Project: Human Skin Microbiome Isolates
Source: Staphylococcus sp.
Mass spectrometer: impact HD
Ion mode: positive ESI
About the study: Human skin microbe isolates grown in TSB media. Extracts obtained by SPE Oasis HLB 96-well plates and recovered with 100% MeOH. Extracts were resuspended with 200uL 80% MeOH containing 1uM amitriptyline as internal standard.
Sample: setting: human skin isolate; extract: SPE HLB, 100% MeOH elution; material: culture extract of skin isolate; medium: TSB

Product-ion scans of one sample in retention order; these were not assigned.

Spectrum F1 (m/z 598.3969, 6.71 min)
123.0196 | 8 / 133.0613 | 15 / 144.0561 | 14 / 177.0953 | 10 / 184.8704 | 21 / 200.9339 | 10 / 311.2845 | 15 / 312.3101 | 26 / 407.2065 | 8 / 595.2628 | 11 / 595.3851 | 15 / 596.3082 | 12 / 596.5974 | 31 / 598.3970 | 999

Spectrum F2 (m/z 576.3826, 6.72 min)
83.0584 | 9 / 133.0662 | 9 / 166.0706 | 17 / 177.0927 | 10 / 200.9358 | 12 / 251.1107 | 10 / 323.1479 | 9 / 573.3005 | 9 / 573.4422 | 34 / 574.3351 | 9 / 574.4306 | 14 / 574.5096 | 8 / 576.3834 | 999

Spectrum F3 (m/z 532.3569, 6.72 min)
255.1048 | 8 / 282.2680 | 13 / 307.0976 | 10 / 323.1740 | 10 / 361.1899 | 15 / 377.1786 | 16 / 393.2903 | 8 / 417.2436 | 8 / 495.2960 | 49 / 496.2965 | 9 / 529.2745 | 9 / 529.4185 | 34 / 530.3323 | 15 / 530.4092 | 14 / 532.3543 | 999

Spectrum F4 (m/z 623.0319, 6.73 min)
287.9369 | 47 / 289.9326 | 69 / 290.9153 | 52 / 291.9274 | 53 / 329.9492 | 46 / 331.9452 | 117 / 351.9516 | 84 / 353.9478 | 50 / 373.9554 | 46 / 393.9634 | 246 / 395.9590 | 49 / 413.9713 | 147 / 415.9668 | 146 / 455.9831 | 216 / 457.9789 | 63 / 475.9892 | 251 / 477.9861 | 377 / 540.0037 | 999 / 541.0060 | 88 / 558.0147 | 327 / 620.4103 | 54 / 623.0315 | 860

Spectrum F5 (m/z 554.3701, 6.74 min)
89.0329 | 9 / 95.0579 | 13 / 162.8858 | 9 / 177.0941 | 13 / 184.8690 | 12 / 211.1247 | 15 / 229.1413 | 31 / 230.1429 | 20 / 326.1963 | 14 / 327.1993 | 11 / 379.1638 | 10 / 413.2691 | 12 / 550.6297 | 47 / 551.2782 | 19 / 551.3505 | 19 / 551.4987 | 12 / 551.6316 | 209 / 552.3161 | 19 / 552.3691 | 16 / 552.5093 | 13 / 552.6307 | 50 / 554.3694 | 999

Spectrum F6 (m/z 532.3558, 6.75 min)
361.1872 | 20 / 363.1628 | 10 / 377.1785 | 15 / 378.1836 | 8 / 413.2561 | 9 / 417.2512 | 23 / 495.2975 | 141 / 496.3100 | 11 / 513.3128 | 10 / 529.2693 | 16 / 529.3882 | 13 / 529.4243 | 19 / 530.3824 | 8 / 530.4503 | 11 / 532.3548 | 999

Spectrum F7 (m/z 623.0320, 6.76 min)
125.9689 | 41 / 269.9242 | 48 / 287.9361 | 41 / 289.9326 | 67 / 290.9160 | 41 / 311.9369 | 39 / 331.9440 | 100 / 351.9510 | 84 / 353.9472 | 52 / 373.9570 | 41 / 393.9645 | 236 / 413.9711 | 154 / 415.9660 | 139 / 455.9833 | 184 / 457.9791 | 55 / 475.9893 | 219 / 477.9847 | 347 / 478.9814 | 41 / 540.0044 | 999 / 541.0079 | 87 / 558.0149 | 341 / 623.0314 | 848

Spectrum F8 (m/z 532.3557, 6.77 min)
123.0181 | 39 / 195.0839 | 33 / 197.0569 | 30 / 282.2687 | 41 / 361.1821 | 65 / 363.1921 | 28 / 417.2506 | 50 / 473.3882 | 44 / 495.2957 | 400 / 496.3047 | 72 / 529.2906 | 34 / 529.4158 | 107 / 530.4162 | 57 / 532.3533 | 999

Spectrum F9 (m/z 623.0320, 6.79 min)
269.9240 | 51 / 287.9352 | 43 / 289.9307 | 65 / 290.9156 | 53 / 291.9290 | 48 / 329.9488 | 40 / 331.9453 | 112 / 351.9524 | 91 / 353.9480 | 47 / 373.9569 | 51 / 393.9647 | 232 / 413.9721 | 137 / 415.9654 | 134 / 455.9824 | 200 / 457.9759 | 56 / 475.9903 | 219 / 477.9855 | 363 / 540.0046 | 999 / 541.0070 | 93 / 558.0159 | 328 / 559.0167 | 40 / 623.0319 | 800

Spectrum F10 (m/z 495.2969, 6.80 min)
135.0582 | 44 / 158.9423 | 44 / 184.8718 | 63 / 237.1286 | 52 / 251.1117 | 48 / 267.1051 | 43 / 283.1048 | 49 / 309.1156 | 71 / 363.1825 | 44 / 493.2130 | 86 / 495.2963 | 999

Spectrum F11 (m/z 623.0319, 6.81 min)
125.9689 | 57 / 269.9252 | 50 / 289.9321 | 66 / 290.9153 | 46 / 291.9264 | 49 / 329.9489 | 42 / 331.9445 | 101 / 351.9506 | 108 / 353.9473 | 49 / 393.9641 | 243 / 395.9603 | 44 / 413.9706 | 136 / 415.9670 | 132 / 455.9834 | 215 / 457.9800 | 67 / 475.9899 | 239 / 477.9862 | 379 / 478.9858 | 40 / 540.0044 | 999 / 541.0081 | 92 / 558.0148 | 310 / 623.0318 | 865

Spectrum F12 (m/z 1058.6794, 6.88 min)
315.1485 | 11 / 519.2667 | 12 / 707.4402 | 17 / 1055.5448 | 12 / 1058.6787 | 999
